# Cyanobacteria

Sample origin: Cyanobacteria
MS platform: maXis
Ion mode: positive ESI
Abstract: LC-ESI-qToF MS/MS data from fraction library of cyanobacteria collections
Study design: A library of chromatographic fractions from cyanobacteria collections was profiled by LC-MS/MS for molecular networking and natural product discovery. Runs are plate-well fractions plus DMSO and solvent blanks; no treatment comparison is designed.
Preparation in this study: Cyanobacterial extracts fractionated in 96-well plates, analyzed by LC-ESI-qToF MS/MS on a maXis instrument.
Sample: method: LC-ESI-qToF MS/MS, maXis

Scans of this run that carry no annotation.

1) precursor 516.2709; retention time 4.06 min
HIGH (above 25% of base peak): 194.095	237.151	265.146 | MID (5-25%): 195.100	250.123	264.148	266.155	382.164	514.215	516.270

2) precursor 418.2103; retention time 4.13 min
HIGH (above 25% of base peak): 418.211 | MID (5-25%): 131.089	223.091	340.215	362.028 | LOW (below 5%): 107.050	142.981	149.061	168.084	216.851

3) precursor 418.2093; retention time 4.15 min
HIGH (above 25% of base peak): 418.212 | LOW (below 5%): 125.072	157.100	233.120	270.131	283.081	307.120	368.267	393.189	416.237

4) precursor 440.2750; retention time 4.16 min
HIGH (above 25% of base peak): 440.275 | MID (5-25%): 159.068	218.084	221.108	267.127	304.874	350.908	359.212	381.200	437.188

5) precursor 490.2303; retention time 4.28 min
HIGH (above 25% of base peak): 490.232 | MID (5-25%): 126.067	182.048	309.192	365.140	365.270	430.206	431.223	488.251	488.293

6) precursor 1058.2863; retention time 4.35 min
HIGH (above 25% of base peak): 314.207	497.213	625.124	685.146	765.073	767.072	768.077 | MID (5-25%): 239.143	315.212	766.076

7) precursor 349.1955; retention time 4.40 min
HIGH (above 25% of base peak): 349.198 | MID (5-25%): 199.023	221.208	239.019	259.104	285.188	303.094	330.120	331.130	347.218

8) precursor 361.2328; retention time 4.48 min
HIGH (above 25% of base peak): 359.221	361.233 | MID (5-25%): 146.106	154.097	235.112	259.953	286.305	315.197	343.224	345.201

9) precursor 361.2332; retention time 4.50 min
HIGH (above 25% of base peak): 315.193	359.220	361.235 | MID (5-25%): 117.069	316.198	317.212	343.223 | LOW (below 5%): 134.107	226.950	290.842

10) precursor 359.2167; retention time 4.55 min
HIGH (above 25% of base peak): 359.219 | MID (5-25%): 297.184	315.194	343.226	357.201 | LOW (below 5%): 146.075	298.187	316.195	318.224	328.213

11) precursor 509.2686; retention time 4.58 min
HIGH (above 25% of base peak): 283.082	509.271 | MID (5-25%): 163.064	221.188	255.097	410.722	491.257	492.268	507.233	507.295

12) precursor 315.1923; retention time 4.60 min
HIGH (above 25% of base peak): 315.193 | MID (5-25%): 118.079	119.084	135.119	219.147	275.197	297.179	299.207	313.176	313.221

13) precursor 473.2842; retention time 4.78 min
HIGH (above 25% of base peak): 473.287 | MID (5-25%): 163.146	362.178	394.235 | LOW (below 5%): 158.015	211.121	220.105	331.141	356.177	365.909

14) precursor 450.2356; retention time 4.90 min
HIGH (above 25% of base peak): 450.239 | MID (5-25%): 351.241	424.294 | LOW (below 5%): 177.166	390.207	407.267	424.720	425.299	432.226	448.226

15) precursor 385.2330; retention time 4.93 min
HIGH (above 25% of base peak): 339.193	385.234 | MID (5-25%): 217.165	305.148	311.250	318.949	321.177	322.213	340.195	383.215

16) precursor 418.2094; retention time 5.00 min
HIGH (above 25% of base peak): 418.211 | LOW (below 5%): 155.012	166.085	207.031	208.981	272.203	311.135	338.858	344.653	394.456

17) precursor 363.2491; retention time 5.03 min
HIGH (above 25% of base peak): 361.238	363.249 | MID (5-25%): 121.104	221.188	299.199	301.205	317.212	319.210	338.910	361.200

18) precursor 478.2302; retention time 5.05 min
HIGH (above 25% of base peak): 478.234 | LOW (below 5%): 108.022	359.214	394.233	395.234	396.239	411.852	442.247	476.250	476.304

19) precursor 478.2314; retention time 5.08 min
HIGH (above 25% of base peak): 478.235 | LOW (below 5%): 359.221

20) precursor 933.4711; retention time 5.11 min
HIGH (above 25% of base peak): 478.233	479.236	480.231 | MID (5-25%): 481.232

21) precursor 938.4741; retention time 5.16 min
HIGH (above 25% of base peak): 478.234	479.236	480.231 | MID (5-25%): 481.233	482.237

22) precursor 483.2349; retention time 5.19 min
HIGH (above 25% of base peak): 480.231	481.232 | LOW (below 5%): 239.096	242.103	371.163	483.236

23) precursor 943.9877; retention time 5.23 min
HIGH (above 25% of base peak): 943.994 | MID (5-25%): 318.252	358.236	478.229	480.238	534.778	585.211	701.636	745.444	749.868

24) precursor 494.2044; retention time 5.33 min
HIGH (above 25% of base peak): 492.248	494.209 | MID (5-25%): 185.195	192.063	288.919	298.960	370.070	456.265	475.284	492.323

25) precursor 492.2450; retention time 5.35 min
HIGH (above 25% of base peak): 290.136	492.250 | MID (5-25%): 190.095	264.117	288.919	291.136	342.205	440.272	441.512	490.226

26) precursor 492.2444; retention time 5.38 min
HIGH (above 25% of base peak): 290.136	492.249 | MID (5-25%): 192.059	193.123	214.085	252.087	288.924	291.134	440.275	489.282

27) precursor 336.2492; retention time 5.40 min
HIGH (above 25% of base peak): 165.113	194.113	220.130	336.252 | MID (5-25%): 150.088	164.103	180.100	248.166	318.240	319.239

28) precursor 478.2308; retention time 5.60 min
HIGH (above 25% of base peak): 478.233 | LOW (below 5%): 165.844	176.904	206.056	250.141	312.659	374.179	386.351	419.004	476.253

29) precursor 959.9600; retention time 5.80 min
HIGH (above 25% of base peak): 959.967 | MID (5-25%): 353.216	577.954	586.151	890.018	941.036 | LOW (below 5%): 164.078	178.153	187.096	957.979

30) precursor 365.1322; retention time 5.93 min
HIGH (above 25% of base peak): 365.134 | MID (5-25%): 220.185	227.112	234.176	247.115	327.923	333.159	345.218	362.249	363.209

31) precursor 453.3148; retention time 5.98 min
HIGH (above 25% of base peak): 422.275	453.319 | MID (5-25%): 237.962	279.203	363.237	364.243	392.806	423.282	424.229	429.063

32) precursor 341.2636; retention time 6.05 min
HIGH (above 25% of base peak): 341.266 | MID (5-25%): 226.083	299.158	339.247 | LOW (below 5%): 93.878	117.010	263.126	270.884	311.120	325.216

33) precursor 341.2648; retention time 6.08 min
HIGH (above 25% of base peak): 341.265 | MID (5-25%): 109.078	120.859	163.075	226.081	242.922	327.141	339.256 | LOW (below 5%): 167.113	306.775

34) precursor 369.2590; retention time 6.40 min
HIGH (above 25% of base peak): 369.259 | MID (5-25%): 66.920	133.120	141.093	145.138	152.933	157.885	175.923	238.998	338.177

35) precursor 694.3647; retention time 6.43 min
HIGH (above 25% of base peak): 694.367 | MID (5-25%): 341.271	482.214	595.299 | LOW (below 5%): 242.041	353.272	440.250	459.336	483.221	590.719

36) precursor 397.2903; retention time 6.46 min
HIGH (above 25% of base peak): 174.038	243.089	271.163	296.168	340.986	397.291 | MID (5-25%): 60.008	176.034	263.126	304.124

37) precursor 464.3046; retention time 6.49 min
HIGH (above 25% of base peak): 186.083	462.258	464.306 | MID (5-25%): 171.060	329.680	348.968	378.194	383.469	432.260	461.260

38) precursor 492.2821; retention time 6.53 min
HIGH (above 25% of base peak): 262.176	290.174	492.285 | MID (5-25%): 161.137	215.190	225.829	382.421	393.180	454.310	490.264

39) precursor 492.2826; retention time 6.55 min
HIGH (above 25% of base peak): 492.285 | MID (5-25%): 262.177 | LOW (below 5%): 226.953	263.176	288.925	290.171	378.868	448.238	490.270	490.312

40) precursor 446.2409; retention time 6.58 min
HIGH (above 25% of base peak): 446.242 | LOW (below 5%): 245.099	255.228	271.310	289.188	297.307	305.225	337.127	380.695	385.698

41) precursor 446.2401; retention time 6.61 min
HIGH (above 25% of base peak): 446.241 | MID (5-25%): 215.169	243.940	245.092	356.861	366.194	401.165	401.875	404.181	414.749

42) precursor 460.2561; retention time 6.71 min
HIGH (above 25% of base peak): 460.258 | MID (5-25%): 363.186	371.262	458.319 | LOW (below 5%): 140.073	227.177	309.206	361.225	362.187	378.850

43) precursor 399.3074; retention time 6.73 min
HIGH (above 25% of base peak): 399.309 | LOW (below 5%): 399.252

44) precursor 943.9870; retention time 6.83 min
HIGH (above 25% of base peak): 943.992 | MID (5-25%): 197.118	249.068	370.212	399.278	658.797	690.209	836.696	859.692	941.853

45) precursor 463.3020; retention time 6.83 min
HIGH (above 25% of base peak): 460.256	463.301 | MID (5-25%): 107.085	253.131	257.173	283.188	399.310	401.105	406.389	461.274

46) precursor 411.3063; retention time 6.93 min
HIGH (above 25% of base peak): 271.154	411.307 | MID (5-25%): 107.087	213.165	252.993	259.139	329.944	341.183	370.227	381.468

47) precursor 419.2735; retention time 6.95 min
HIGH (above 25% of base peak): 417.254	419.277 | MID (5-25%): 239.170	355.285	371.245	389.255 | LOW (below 5%): 257.066	333.246	350.897	416.284

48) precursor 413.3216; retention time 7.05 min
HIGH (above 25% of base peak): 413.324 | MID (5-25%): 411.307 | LOW (below 5%): 185.951	271.160	304.204	354.159	388.897	389.251	410.222	411.211

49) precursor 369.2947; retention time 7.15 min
HIGH (above 25% of base peak): 369.296 | MID (5-25%): 109.034	160.987	223.130	244.827	279.874	327.303	333.995	336.418	367.280

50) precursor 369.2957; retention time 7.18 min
HIGH (above 25% of base peak): 369.298 | MID (5-25%): 200.091	201.075	212.872	301.695	331.769	349.165	366.377	367.283 | LOW (below 5%): 121.062

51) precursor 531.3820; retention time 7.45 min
HIGH (above 25% of base peak): 531.384 | MID (5-25%): 97.104	157.965	387.043	402.179	447.256	456.297	460.948	529.268	529.346

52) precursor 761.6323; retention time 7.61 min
HIGH (above 25% of base peak): 262.176	392.312 | MID (5-25%): 191.056	260.133	333.239	393.314	478.230	530.849	651.720	683.761

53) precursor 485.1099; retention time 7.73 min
HIGH (above 25% of base peak): 485.110 | MID (5-25%): 144.059	321.891	352.894	364.029	463.262	483.118	483.283	483.310	483.343

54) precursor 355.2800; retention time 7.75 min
HIGH (above 25% of base peak): 355.280 | MID (5-25%): 220.933	288.922	313.288	331.306	336.296	337.302	353.313 | LOW (below 5%): 103.057	289.933

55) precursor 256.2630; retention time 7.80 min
HIGH (above 25% of base peak): 256.263 | MID (5-25%): 54.922	149.910	165.903	167.017	249.244 | LOW (below 5%): 163.153	172.168	188.867	199.006

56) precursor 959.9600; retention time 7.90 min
HIGH (above 25% of base peak): 959.967 | MID (5-25%): 283.191	294.933	311.098	376.249	569.371	789.278	894.737	904.727	906.780

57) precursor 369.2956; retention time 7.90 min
HIGH (above 25% of base peak): 369.300 | MID (5-25%): 151.107	165.209	211.179	227.135	279.868	292.143	302.882	339.220	342.977

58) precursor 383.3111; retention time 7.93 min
HIGH (above 25% of base peak): 383.314 | MID (5-25%): 254.115	255.117	381.298 | LOW (below 5%): 99.054	273.060	324.335	331.229	381.339	381.716

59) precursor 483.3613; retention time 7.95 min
HIGH (above 25% of base peak): 483.364 | MID (5-25%): 119.130	288.931	333.217	341.181	381.188	418.884	421.428	428.877	481.328

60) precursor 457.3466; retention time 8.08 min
HIGH (above 25% of base peak): 457.350 | MID (5-25%): 439.356 | LOW (below 5%): 109.103	219.138	233.195	313.309	322.878	356.316	411.420	454.776
